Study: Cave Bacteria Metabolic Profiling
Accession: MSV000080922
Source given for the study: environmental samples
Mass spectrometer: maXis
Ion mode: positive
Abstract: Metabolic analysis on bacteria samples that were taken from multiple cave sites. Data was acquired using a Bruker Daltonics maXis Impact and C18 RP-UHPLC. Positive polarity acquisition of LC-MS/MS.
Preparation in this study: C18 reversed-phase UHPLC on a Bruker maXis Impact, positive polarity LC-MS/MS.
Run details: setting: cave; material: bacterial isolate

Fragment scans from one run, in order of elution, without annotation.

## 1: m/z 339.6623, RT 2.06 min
(110.0688 11),
(129.1009 10),
(130.0510 13),
(134.0719 12),
(147.0767 15),
(165.0745 14),
(180.0738 11),
(190.0604 42),
(191.0609 10),
(217.0717 24),
(235.0811 100),
(294.1159 14),
(304.1019 29),
(322.1102 20)

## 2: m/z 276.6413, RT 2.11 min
(93.0455 18),
(107.0501 13),
(110.0710 100),
(111.0745 16),
(129.1028 9),
(132.0472 12),
(146.0580 10),
(149.0188 12),
(156.0806 17),
(169.1322 9),
(181.1046 10),
(185.0883 13),
(186.1274 10),
(234.1167 9)

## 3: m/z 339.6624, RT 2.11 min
(110.0730 9),
(134.0694 9),
(165.0764 13),
(174.0644 12),
(179.0901 9),
(190.0626 12),
(207.0848 15),
(217.0724 13),
(235.0817 100),
(284.1465 9),
(294.1198 9),
(304.1012 30),
(322.1131 37),
(323.1185 9)

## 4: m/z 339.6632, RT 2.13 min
(110.0692 34),
(130.0524 24),
(180.0792 26),
(189.0752 23),
(193.0728 26),
(199.0699 14),
(207.0866 27),
(235.0811 100),
(235.1205 15),
(236.0866 16),
(244.1164 14),
(294.1178 14),
(304.0986 29),
(322.1135 28)

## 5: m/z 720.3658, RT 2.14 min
(129.0987 19),
(226.1177 16),
(235.1176 22),
(253.1284 15),
(295.1143 15),
(331.1553 23),
(428.2121 100),
(429.2129 19),
(450.2326 20),
(468.2420 15),
(577.3079 26),
(605.2984 49),
(606.3051 26),
(720.3621 81)

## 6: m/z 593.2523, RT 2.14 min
(110.0746 14),
(138.0549 15),
(155.0797 13),
(201.1250 10),
(202.0515 25),
(213.1246 10),
(277.1055 9),
(284.1231 11),
(379.1551 10),
(478.1924 14),
(522.2137 28),
(523.2096 10),
(549.2282 12),
(593.2514 100)

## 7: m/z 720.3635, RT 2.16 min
(110.0711 17),
(129.1025 18),
(217.0766 9),
(235.1205 19),
(253.1293 19),
(267.1150 9),
(323.1692 11),
(428.2124 100),
(429.2169 15),
(450.2289 21),
(577.3055 24),
(605.3043 34),
(623.3154 15),
(720.3605 53)

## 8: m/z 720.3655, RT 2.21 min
(110.0714 15),
(129.1011 14),
(235.1172 16),
(253.1272 19),
(323.1700 18),
(331.1609 14),
(428.2123 100),
(429.2180 22),
(450.2314 17),
(577.3090 26),
(578.3113 20),
(605.2994 55),
(606.3050 18),
(720.3662 77)

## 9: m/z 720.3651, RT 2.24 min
(110.0711 15),
(129.1024 12),
(156.0755 14),
(253.1292 25),
(331.1603 13),
(428.2110 100),
(429.2150 17),
(450.2313 17),
(468.2455 13),
(577.3045 30),
(605.2996 51),
(606.3047 23),
(624.3162 11),
(720.3661 88)

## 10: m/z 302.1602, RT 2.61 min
(84.0445 20),
(98.0591 21),
(107.0496 10),
(119.0492 10),
(130.0499 58),
(136.0754 100),
(137.0738 21),
(147.0767 32),
(169.1334 46),
(197.1276 52),
(227.1023 33),
(233.1276 72),
(244.1287 30),
(261.1225 15)

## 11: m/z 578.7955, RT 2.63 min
(129.1022 9),
(209.0903 11),
(217.1187 100),
(218.1242 10),
(226.1172 17),
(243.1439 11),
(244.1286 13),
(331.1602 7),
(337.1491 11),
(354.1747 9),
(428.2114 6),
(429.2133 8),
(456.7382 7),
(469.2000 9)

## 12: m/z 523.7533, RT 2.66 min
(86.0974 6),
(110.0710 9),
(129.1029 24),
(133.0599 28),
(198.1244 7),
(199.1076 7),
(217.1177 100),
(218.1214 9),
(226.1177 9),
(231.0986 10),
(244.0917 11),
(244.1281 19),
(244.1685 6),
(314.1685 18)

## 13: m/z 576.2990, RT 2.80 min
(110.0720 35),
(120.0805 51),
(155.0913 26),
(217.1242 94),
(226.1189 41),
(235.1176 45),
(245.1275 43),
(266.1244 41),
(314.1700 98),
(315.1676 22),
(331.1598 74),
(363.1772 35),
(428.2138 100),
(429.2169 24)

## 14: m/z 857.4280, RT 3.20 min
(256.1267 9),
(284.1238 65),
(285.1258 12),
(314.1685 11),
(369.2119 18),
(397.2070 53),
(398.2132 15),
(496.2749 24),
(498.2189 9),
(611.3044 15),
(643.3281 100),
(644.3321 40),
(710.3749 10),
(857.4281 19)

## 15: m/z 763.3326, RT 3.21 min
(129.1048 26),
(217.1230 26),
(226.1522 30),
(229.1550 24),
(230.1147 39),
(244.1278 23),
(244.1645 100),
(276.0536 26),
(314.1688 38),
(345.1113 28),
(373.1092 25),
(699.3331 46),
(700.3431 24),
(763.3345 99)

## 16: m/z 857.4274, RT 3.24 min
(155.0816 11),
(212.1024 11),
(284.1233 59),
(285.1260 12),
(369.2127 23),
(397.2067 53),
(398.2127 15),
(496.2738 26),
(498.2223 11),
(541.2983 15),
(611.3070 15),
(643.3292 100),
(644.3322 38),
(857.4290 24)

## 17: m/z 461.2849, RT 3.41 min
(86.0984 6),
(98.0601 7),
(110.0703 10),
(126.0547 19),
(167.1174 8),
(169.1330 25),
(195.1124 11),
(197.1284 22),
(201.1230 9),
(217.1348 6),
(263.1386 100),
(264.1403 20),
(360.1907 52),
(361.1938 18)

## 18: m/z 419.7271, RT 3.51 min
(120.0807 13),
(127.0863 22),
(133.0614 16),
(155.0818 100),
(183.1496 73),
(213.0867 30),
(217.1333 59),
(230.1134 79),
(240.1704 19),
(245.1279 38),
(252.1344 26),
(337.2233 45),
(365.2179 12),
(399.2033 19)

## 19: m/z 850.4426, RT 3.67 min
(201.1373 36),
(229.1309 31),
(229.1489 34),
(230.1136 51),
(244.1281 26),
(257.1263 83),
(326.2065 22),
(349.2192 19),
(377.2195 22),
(411.2036 29),
(593.3400 34),
(621.3348 51),
(622.3378 16),
(850.4429 100)

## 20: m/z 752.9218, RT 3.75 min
(215.1393 100),
(216.1412 16),
(226.1182 36),
(229.1543 33),
(230.1132 13),
(316.1862 12),
(340.1615 41),
(425.2515 11),
(453.2438 31),
(537.2993 10),
(635.3507 10),
(636.3388 13),
(638.3475 18),
(653.3602 25)

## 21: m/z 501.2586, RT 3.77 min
(120.0800 15),
(133.0607 12),
(136.0759 22),
(155.0817 53),
(183.1493 36),
(213.0874 33),
(217.1333 20),
(230.1135 100),
(233.1280 18),
(245.1288 16),
(252.1343 14),
(261.1229 21),
(337.2224 29),
(365.2185 13)

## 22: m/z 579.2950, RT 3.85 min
(141.1019 10),
(167.0816 19),
(169.0961 14),
(183.1491 14),
(184.1078 10),
(185.0924 9),
(207.1137 12),
(212.1011 14),
(229.1545 100),
(230.1553 14),
(256.1284 11),
(309.1447 15),
(326.2054 19),
(534.2183 15)

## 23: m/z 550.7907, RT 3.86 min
(136.0754 32),
(155.0812 34),
(183.1490 38),
(211.1430 12),
(213.0865 21),
(217.1326 26),
(230.1131 100),
(231.1161 11),
(235.1437 20),
(245.1269 19),
(252.1346 19),
(263.1388 10),
(337.2224 46),
(365.2171 20)

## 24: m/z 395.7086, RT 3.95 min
(91.0541 17),
(116.0683 22),
(120.0810 48),
(127.0869 24),
(136.0760 100),
(137.0771 15),
(155.0805 49),
(217.1333 96),
(229.1539 49),
(233.1276 48),
(245.1274 58),
(261.1227 61),
(302.1493 19),
(318.1444 18)

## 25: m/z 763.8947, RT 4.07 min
(130.0481 10),
(147.0735 31),
(183.1464 12),
(217.1312 20),
(229.1549 18),
(230.1133 28),
(231.1184 10),
(244.1293 100),
(245.1293 23),
(263.1400 9),
(326.2072 13),
(337.2238 22),
(365.2160 13),
(656.3262 10)

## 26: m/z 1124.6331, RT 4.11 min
(342.1799 15),
(344.1809 19),
(454.2286 8),
(455.2635 21),
(472.2377 16),
(583.3230 49),
(584.3254 19),
(653.3999 14),
(781.4568 64),
(782.4592 26),
(926.4959 100),
(927.4974 59),
(928.4969 20),
(1124.6313 70)

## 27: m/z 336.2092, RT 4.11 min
(86.0967 7),
(98.0605 22),
(103.0540 9),
(120.0807 100),
(121.0831 8),
(126.0552 12),
(167.1178 11),
(169.1324 10),
(171.1482 41),
(182.1175 11),
(195.1117 21),
(197.1274 7),
(199.1430 21),
(217.1332 24)

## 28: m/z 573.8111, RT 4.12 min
(120.0796 29),
(171.1483 100),
(199.1429 37),
(217.1340 56),
(227.1037 26),
(229.1545 31),
(245.1281 32),
(342.1816 32),
(344.1783 30),
(425.2107 25),
(426.2120 41),
(473.2714 27),
(474.7468 100),
(475.2393 57)

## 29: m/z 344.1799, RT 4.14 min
(102.0560 14),
(103.0534 27),
(110.0719 100),
(120.0809 30),
(129.1032 17),
(130.0870 22),
(131.0497 32),
(147.1091 20),
(167.1278 15),
(175.1064 18),
(181.0919 16),
(229.0951 24),
(244.1653 17),
(341.1889 15)

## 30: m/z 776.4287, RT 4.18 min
(197.1309 18),
(217.1348 13),
(229.1564 14),
(230.1145 27),
(245.1142 100),
(246.1185 12),
(296.1963 28),
(342.1804 18),
(455.2693 14),
(473.2742 24),
(474.2805 23),
(583.3268 24),
(584.3251 15),
(725.4149 16)

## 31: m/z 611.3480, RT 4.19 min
(120.0814 10),
(148.0617 10),
(169.1347 21),
(197.1284 31),
(209.0965 10),
(217.1323 12),
(229.1527 18),
(245.1148 100),
(246.1185 10),
(296.1960 21),
(342.1793 12),
(395.2680 12),
(455.2635 15),
(583.3269 20)

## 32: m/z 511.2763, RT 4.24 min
(110.0704 26),
(116.0704 52),
(120.0805 41),
(157.0961 25),
(183.1494 42),
(185.0883 25),
(195.0759 26),
(211.1425 27),
(217.1314 26),
(229.1554 54),
(255.1338 38),
(282.1429 57),
(283.1273 100),
(284.1259 33)

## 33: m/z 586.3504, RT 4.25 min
(110.0707 15),
(116.0703 18),
(129.1006 14),
(183.1486 39),
(209.1638 33),
(211.1449 41),
(229.1539 34),
(237.1613 16),
(263.1392 55),
(264.1412 16),
(312.1904 100),
(313.1952 14),
(360.1890 19),
(558.0150 14)

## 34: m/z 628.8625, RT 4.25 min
(116.0719 48),
(129.1036 55),
(147.0789 37),
(166.0546 38),
(183.1457 39),
(200.1354 30),
(215.1386 40),
(217.1303 47),
(227.1027 41),
(229.1228 38),
(229.1538 100),
(245.1208 36),
(305.1218 32),
(322.1412 34)

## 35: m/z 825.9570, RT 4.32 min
(197.1265 17),
(199.1073 25),
(227.1017 44),
(229.1160 22),
(230.1127 37),
(244.1256 19),
(296.1945 30),
(331.1597 18),
(344.1806 100),
(345.1834 24),
(455.2607 19),
(583.3214 34),
(707.3983 24),
(725.4191 35)

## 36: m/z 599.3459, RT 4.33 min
(120.0794 26),
(169.1329 33),
(197.1279 46),
(211.1423 30),
(217.1336 47),
(230.1128 43),
(245.1288 34),
(247.1180 53),
(275.1135 27),
(279.1696 32),
(296.1953 39),
(376.2223 36),
(473.2740 100),
(474.2758 33)

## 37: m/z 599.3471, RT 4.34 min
(119.0814 23),
(120.0804 29),
(169.1332 36),
(197.1285 61),
(217.1329 53),
(230.1129 63),
(245.1288 45),
(247.1181 51),
(279.1692 31),
(296.1955 36),
(298.1745 26),
(376.2221 42),
(473.2737 100),
(474.2762 32)

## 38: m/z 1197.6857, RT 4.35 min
(197.1257 4),
(296.1948 5),
(395.2625 6),
(473.2748 100),
(474.2765 34),
(475.2790 6),
(572.3418 8),
(626.3475 9),
(707.4072 12),
(708.4005 6),
(725.4161 39),
(726.4209 12),
(727.4209 6),
(1197.6792 26)

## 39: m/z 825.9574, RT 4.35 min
(169.1330 28),
(183.1497 29),
(199.1080 35),
(227.1039 57),
(229.1566 39),
(230.1132 54),
(245.1253 27),
(296.1957 27),
(326.1995 30),
(344.1808 100),
(583.3188 60),
(584.3223 31),
(626.3467 26),
(725.4162 35)

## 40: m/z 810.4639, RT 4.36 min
(200.1385 12),
(228.1318 3),
(229.1539 4),
(244.1290 4),
(263.1383 47),
(264.1436 6),
(326.2018 6),
(360.1908 100),
(361.1930 29),
(362.1999 8),
(409.2414 4),
(594.3149 4),
(620.3351 4),
(638.3479 5)

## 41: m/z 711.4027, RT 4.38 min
(199.1077 89),
(211.1443 38),
(227.1011 64),
(229.1517 82),
(230.1107 43),
(230.1660 34),
(244.1320 36),
(247.1284 35),
(263.1371 43),
(298.1719 53),
(326.2040 84),
(344.1815 100),
(583.3214 78),
(584.3224 43)

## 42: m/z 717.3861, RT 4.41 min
(169.1333 40),
(197.1268 13),
(229.1539 17),
(245.1131 100),
(246.1184 17),
(310.1377 30),
(342.1815 18),
(381.2089 16),
(409.2076 48),
(410.2046 17),
(455.2631 22),
(508.2727 27),
(583.3213 31),
(584.3244 14)

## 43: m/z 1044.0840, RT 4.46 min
(148.0578 7),
(200.1381 5),
(245.1126 100),
(246.1162 18),
(342.1790 9),
(355.1586 8),
(373.1703 6),
(455.2647 14),
(583.3219 28),
(584.3225 10),
(827.4279 35),
(828.4313 16),
(829.4329 7),
(865.4678 6)

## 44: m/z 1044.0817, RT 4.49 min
(245.1129 100),
(246.1153 10),
(247.1185 8),
(342.1800 6),
(355.1581 11),
(356.1471 7),
(455.2695 8),
(583.3200 26),
(584.3280 10),
(638.3520 7),
(827.4232 29),
(828.4276 14),
(1032.6055 7),
(1033.6118 6)

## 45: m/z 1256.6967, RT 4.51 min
(226.1176 10),
(245.1116 100),
(246.1120 17),
(453.2412 19),
(455.2570 15),
(583.3179 41),
(584.3256 22),
(653.3577 31),
(654.3636 18),
(827.4265 84),
(828.4311 58),
(829.4294 20),
(926.4924 13),
(1032.6195 14)

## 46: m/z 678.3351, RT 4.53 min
(116.0703 16),
(183.1486 61),
(184.1537 8),
(211.1436 53),
(212.1484 9),
(229.1542 12),
(258.0620 21),
(325.1410 100),
(326.1425 24),
(326.2047 30),
(327.2085 7),
(353.1336 47),
(354.1372 9),
(450.1895 8)

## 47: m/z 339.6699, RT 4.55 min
(116.0700 29),
(146.0336 17),
(167.0598 60),
(185.0701 39),
(195.0552 25),
(212.0590 23),
(213.0658 16),
(222.1012 100),
(231.1241 19),
(240.0490 22),
(258.0596 56),
(296.1017 14),
(297.1153 15),
(325.1393 88)

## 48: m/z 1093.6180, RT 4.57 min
(199.1075 9),
(227.1032 35),
(229.1162 11),
(344.1807 100),
(345.1822 19),
(454.2213 7),
(455.2660 10),
(472.2401 13),
(583.3226 25),
(584.3249 11),
(926.4962 40),
(927.4928 23),
(1025.5696 7),
(1032.6078 12)

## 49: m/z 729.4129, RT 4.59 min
(199.1077 34),
(200.1381 89),
(217.1329 25),
(227.1020 54),
(228.1326 25),
(229.1166 27),
(245.1273 36),
(308.1895 21),
(342.1795 34),
(344.1792 100),
(455.2650 30),
(583.3213 56),
(584.3234 19),
(638.3389 23)

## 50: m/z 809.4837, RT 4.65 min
(120.0825 9),
(169.1355 7),
(211.1453 11),
(217.1308 9),
(245.1252 10),
(279.1682 8),
(342.1799 12),
(360.1894 10),
(376.2218 21),
(473.2740 100),
(474.2767 36),
(475.2812 7),
(638.3474 8),
(751.4337 7)

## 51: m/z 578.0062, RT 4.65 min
(86.0955 30),
(120.0799 28),
(155.1165 40),
(169.1337 29),
(183.1121 50),
(195.1130 37),
(197.1259 35),
(200.1383 100),
(217.1297 39),
(228.1362 24),
(279.1682 29),
(296.1960 31),
(376.2243 28),
(473.2739 39)

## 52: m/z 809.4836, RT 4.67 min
(195.1134 5),
(197.1286 6),
(211.1459 6),
(217.1333 8),
(245.1261 14),
(279.1705 9),
(342.1793 6),
(360.1914 5),
(376.2205 18),
(409.2447 7),
(473.2731 100),
(474.2762 30),
(475.2779 6),
(751.4227 5)

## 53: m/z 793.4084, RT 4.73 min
(167.0782 17),
(229.1533 46),
(230.1094 20),
(230.1616 15),
(244.1252 19),
(284.1515 18),
(305.8252 16),
(323.1562 16),
(360.1930 16),
(395.1834 19),
(441.7564 15),
(711.9518 16),
(791.4381 16),
(793.4183 100)

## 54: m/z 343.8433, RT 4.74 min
(84.0813 46),
(110.0713 100),
(116.0736 15),
(120.0801 16),
(129.0988 48),
(155.1007 15),
(175.0972 14),
(213.1384 16),
(221.1375 21),
(240.1266 13),
(244.1621 15),
(288.1510 18),
(336.1575 14),
(341.1756 32)

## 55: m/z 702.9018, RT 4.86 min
(183.1510 53),
(189.0867 36),
(209.0992 31),
(215.1307 25),
(217.0812 100),
(226.1253 31),
(228.1322 26),
(230.1147 65),
(244.1324 33),
(245.1146 23),
(341.2186 26),
(351.1357 26),
(506.3030 33),
(644.0195 37)

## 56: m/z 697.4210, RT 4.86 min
(129.0996 14),
(183.1466 15),
(197.1629 24),
(212.1385 14),
(225.1639 13),
(229.1551 18),
(245.1286 25),
(279.1707 17),
(337.2205 14),
(360.1923 22),
(376.2266 14),
(473.2740 100),
(474.2733 28),
(561.1848 17)

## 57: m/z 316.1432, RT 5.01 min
(110.0739 13),
(144.0812 16),
(168.0818 20),
(169.0781 13),
(170.0831 13),
(172.0737 19),
(181.0750 13),
(182.0567 12),
(195.0905 37),
(199.0851 100),
(221.0970 14),
(222.1016 60),
(273.1310 14),
(316.1437 65)

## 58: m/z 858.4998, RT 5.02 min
(84.0437 16),
(136.0767 24),
(197.1318 21),
(284.1703 15),
(308.1570 17),
(360.1933 15),
(362.0978 16),
(376.2202 24),
(377.2223 29),
(473.2739 100),
(474.2768 31),
(610.3546 16),
(699.6409 16),
(848.4303 21)

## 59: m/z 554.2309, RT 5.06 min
(84.0436 4),
(130.0626 7),
(156.0800 9),
(167.0569 5),
(185.0656 7),
(195.0553 14),
(213.0644 11),
(229.1516 8),
(264.1111 100),
(265.1156 21),
(266.1161 8),
(292.1050 52),
(293.1136 14),
(297.1591 5)

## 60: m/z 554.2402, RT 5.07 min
(110.0716 8),
(156.0762 7),
(167.0561 8),
(185.0697 7),
(195.0580 9),
(212.1299 9),
(213.0656 7),
(264.1129 100),
(265.1154 8),
(266.1218 7),
(280.1472 7),
(292.1051 60),
(293.1079 16),
(345.1745 8)

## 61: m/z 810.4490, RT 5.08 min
(120.0841 21),
(136.0849 10),
(211.1423 17),
(245.1250 24),
(279.1605 14),
(310.1890 22),
(338.1830 22),
(342.1805 12),
(377.2389 16),
(414.1881 11),
(435.2353 15),
(454.2564 11),
(473.2733 100),
(474.2733 30)

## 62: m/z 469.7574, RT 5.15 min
(81.0696 58),
(95.0595 43),
(133.0636 41),
(159.0901 86),
(197.1246 33),
(199.0856 44),
(215.0649 44),
(216.0649 40),
(225.1655 33),
(237.0975 31),
(266.1887 65),
(319.1088 39),
(354.1379 32),
(371.1636 100)

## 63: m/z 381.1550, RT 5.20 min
(105.0321 100),
(105.0524 13),
(106.0376 25),
(110.0694 18),
(144.0449 20),
(146.0349 18),
(186.1008 11),
(212.0803 10),
(213.1298 12),
(231.1240 25),
(281.1558 12),
(313.1963 13),
(379.1368 11),
(381.1519 32)

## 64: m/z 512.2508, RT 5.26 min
(130.0655 67),
(195.0883 15),
(236.1161 40),
(237.1190 9),
(246.1042 13),
(248.1192 11),
(263.1317 14),
(339.1576 11),
(353.1736 100),
(354.1766 39),
(365.1699 9),
(393.1706 16),
(494.2284 11),
(495.2388 9)

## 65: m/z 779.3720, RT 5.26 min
(86.9938 7),
(87.0531 6),
(115.0839 10),
(226.1208 18),
(230.1228 8),
(280.1435 76),
(281.1446 14),
(308.1368 100),
(309.1421 33),
(310.1379 7),
(327.2031 8),
(472.2392 23),
(486.0509 7),
(586.6743 7)

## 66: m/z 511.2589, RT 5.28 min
(130.0642 26),
(195.0900 12),
(236.1183 41),
(237.1180 13),
(246.1030 9),
(263.1254 14),
(264.1194 8),
(353.1736 100),
(354.1781 30),
(365.1757 10),
(392.1856 11),
(393.1707 17),
(394.1791 10),
(494.2248 10)

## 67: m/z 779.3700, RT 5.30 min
(120.0834 14),
(159.1480 16),
(226.1143 23),
(229.1566 23),
(244.0798 19),
(280.1433 84),
(308.1391 100),
(437.1851 15),
(464.3049 14),
(472.2317 32),
(473.2285 15),
(474.2430 14),
(511.4408 15),
(618.1047 14)

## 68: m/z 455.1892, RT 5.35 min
(82.0510 11),
(110.0752 11),
(133.0619 14),
(167.0601 16),
(185.0685 38),
(186.0726 21),
(195.0555 43),
(212.0822 30),
(213.0658 58),
(262.1340 12),
(280.1436 100),
(281.1452 28),
(296.1006 55),
(387.4257 11)

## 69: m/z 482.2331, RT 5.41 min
(143.0714 9),
(144.0807 100),
(145.0842 11),
(221.0938 13),
(222.1015 3),
(240.1827 3),
(242.1305 4),
(337.1400 8),
(338.1477 10),
(339.1591 33),
(340.1624 10),
(341.1872 4),
(468.1769 7),
(482.2357 6)

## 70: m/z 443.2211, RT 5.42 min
(105.0700 68),
(106.0740 14),
(133.0600 14),
(144.0802 62),
(169.0161 13),
(220.1106 19),
(249.0781 20),
(253.0993 14),
(288.1110 15),
(303.1254 13),
(305.1128 12),
(326.1622 13),
(341.2213 18),
(443.2232 100)

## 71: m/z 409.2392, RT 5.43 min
(84.0874 12),
(144.0800 10),
(158.0717 11),
(188.1480 10),
(206.0053 10),
(210.1015 12),
(215.1282 18),
(222.0971 20),
(276.1832 10),
(301.1024 11),
(339.1586 88),
(340.1569 20),
(341.1801 11),
(409.2361 100)

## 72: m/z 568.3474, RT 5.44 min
(130.0645 42),
(141.1018 54),
(144.0808 63),
(159.0905 35),
(168.0797 40),
(182.0636 38),
(252.1747 77),
(266.1891 100),
(267.1925 49),
(271.1689 34),
(278.1922 77),
(408.3001 59),
(438.2388 62),
(439.2466 32)

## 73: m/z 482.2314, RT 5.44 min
(142.0668 4),
(144.0802 100),
(145.0820 11),
(211.1486 5),
(214.0391 4),
(221.0958 12),
(222.1024 5),
(281.1425 6),
(309.2414 5),
(337.1420 5),
(338.1554 8),
(339.1606 25),
(340.1606 5),
(482.2346 11)

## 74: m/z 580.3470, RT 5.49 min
(144.0788 86),
(155.1166 32),
(170.0871 23),
(171.0929 48),
(182.0597 26),
(199.0842 47),
(266.1876 100),
(267.1914 29),
(278.1883 45),
(284.1755 31),
(307.2161 55),
(331.1396 29),
(420.2992 47),
(467.2637 25)

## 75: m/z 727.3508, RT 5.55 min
(116.0698 22),
(183.1505 87),
(211.1433 42),
(212.1446 23),
(289.0762 25),
(307.0858 19),
(326.2053 29),
(374.1600 100),
(375.1657 41),
(402.1544 66),
(403.1525 30),
(499.2110 23),
(500.2064 16),
(612.2874 18)

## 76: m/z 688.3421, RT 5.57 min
(116.0702 17),
(183.1486 79),
(184.1558 9),
(211.1422 64),
(229.1542 16),
(250.0592 11),
(268.0715 39),
(326.2038 22),
(335.1490 100),
(336.1500 33),
(363.1441 70),
(364.1426 20),
(460.1985 14),
(461.1989 10)

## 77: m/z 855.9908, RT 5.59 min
(153.0654 31),
(168.0770 31),
(180.0789 28),
(194.0920 63),
(220.0686 31),
(236.1395 42),
(256.1059 56),
(280.1109 31),
(284.1356 38),
(297.1336 72),
(389.1524 100),
(417.1454 30),
(610.2335 34),
(644.0071 34)

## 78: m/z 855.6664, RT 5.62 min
(168.0781 35),
(180.0766 33),
(192.0757 25),
(194.0922 73),
(220.1054 26),
(236.1373 52),
(256.1068 40),
(284.1380 50),
(297.1328 85),
(389.1548 100),
(417.1502 35),
(493.2015 33),
(610.2282 32),
(644.0106 26)

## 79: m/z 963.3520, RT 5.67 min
(179.0809 29),
(196.1075 25),
(222.0703 30),
(224.1024 25),
(250.1125 30),
(297.1336 100),
(298.1319 23),
(325.1302 29),
(516.2051 28),
(538.1726 35),
(544.1899 23),
(580.2318 23),
(739.2961 30),
(767.2864 29)

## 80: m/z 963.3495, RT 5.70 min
(208.1073 27),
(222.0691 47),
(224.1018 33),
(250.0641 29),
(297.1341 100),
(298.1384 26),
(325.1274 30),
(413.0820 43),
(516.1973 40),
(538.1789 26),
(544.1970 25),
(767.2868 40),
(821.2695 26),
(849.2747 42)

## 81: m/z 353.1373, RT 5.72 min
(112.1285 6),
(117.0596 14),
(130.0627 11),
(154.0677 22),
(155.0683 7),
(168.0683 19),
(169.0759 7),
(181.0750 38),
(207.0831 5),
(208.0862 100),
(209.0910 25),
(210.0880 8),
(236.0847 12),
(353.1360 20)

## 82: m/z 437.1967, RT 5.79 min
(81.0494 9),
(86.0969 8),
(120.0800 15),
(130.0658 14),
(140.0672 9),
(193.0764 11),
(220.0897 24),
(221.0950 29),
(222.0984 13),
(278.1263 10),
(303.1150 12),
(331.2174 11),
(337.1415 100),
(338.1480 33)

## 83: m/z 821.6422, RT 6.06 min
(194.0904 95),
(208.1092 59),
(209.0897 31),
(222.0712 48),
(222.1237 100),
(241.0993 40),
(269.1233 48),
(297.1220 25),
(340.1284 40),
(358.1388 78),
(359.1396 24),
(528.2090 27),
(592.2574 26),
(609.2629 47)

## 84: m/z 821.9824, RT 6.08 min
(169.0605 32),
(194.0939 82),
(222.0797 61),
(222.1228 100),
(224.1373 48),
(241.0959 99),
(250.1194 44),
(279.1090 34),
(297.1173 46),
(307.0875 58),
(340.1262 50),
(358.1386 97),
(591.2478 31),
(609.2693 62)

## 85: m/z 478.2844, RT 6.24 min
(117.0584 13),
(130.0668 26),
(136.1312 12),
(144.0801 18),
(183.0897 47),
(196.1218 13),
(209.1236 12),
(211.0874 100),
(211.1264 13),
(212.0856 14),
(238.7338 13),
(266.1856 42),
(437.1768 12),
(476.3167 13)

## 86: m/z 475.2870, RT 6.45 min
(130.0675 13),
(167.0783 10),
(182.0998 13),
(184.1117 25),
(195.0871 11),
(213.0892 15),
(222.1001 37),
(252.1715 24),
(280.1427 11),
(339.1595 100),
(340.1616 22),
(351.1599 65),
(352.1673 14),
(475.2816 19)

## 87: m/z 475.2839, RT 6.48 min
(150.0246 8),
(158.0945 23),
(182.0949 15),
(184.1117 25),
(220.0852 10),
(222.1021 69),
(223.1013 9),
(252.1736 16),
(339.1594 100),
(340.1623 34),
(351.1584 52),
(352.1617 11),
(387.1548 8),
(475.2892 8)

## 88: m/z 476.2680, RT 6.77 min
(84.9682 10),
(139.0926 11),
(158.0956 15),
(164.9296 11),
(184.1144 31),
(222.0992 14),
(223.0880 58),
(224.0878 26),
(225.1082 14),
(249.0994 13),
(340.1432 100),
(341.1576 23),
(352.1418 34),
(476.2692 51)

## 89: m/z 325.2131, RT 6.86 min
(80.9510 12),
(86.0933 13),
(131.0883 10),
(135.0574 9),
(152.0596 9),
(153.0908 9),
(169.1402 9),
(171.0742 11),
(171.1236 9),
(197.1472 9),
(212.1474 10),
(235.0109 11),
(255.0861 10),
(325.2111 100)

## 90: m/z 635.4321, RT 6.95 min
(130.0616 9),
(147.0762 8),
(158.1167 9),
(184.0373 9),
(265.0646 8),
(283.2584 8),
(313.1197 9),
(327.1961 13),
(328.2433 7),
(331.2190 8),
(364.1736 8),
(365.1329 11),
(577.3572 8),
(635.4328 100)

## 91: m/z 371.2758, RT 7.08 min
(129.9755 13),
(137.1351 12),
(162.9122 10),
(176.0365 12),
(205.1162 12),
(227.9015 11),
(238.9491 10),
(247.2079 10),
(271.1117 10),
(281.0827 10),
(301.1714 10),
(304.2321 11),
(328.2217 21),
(371.2757 100)
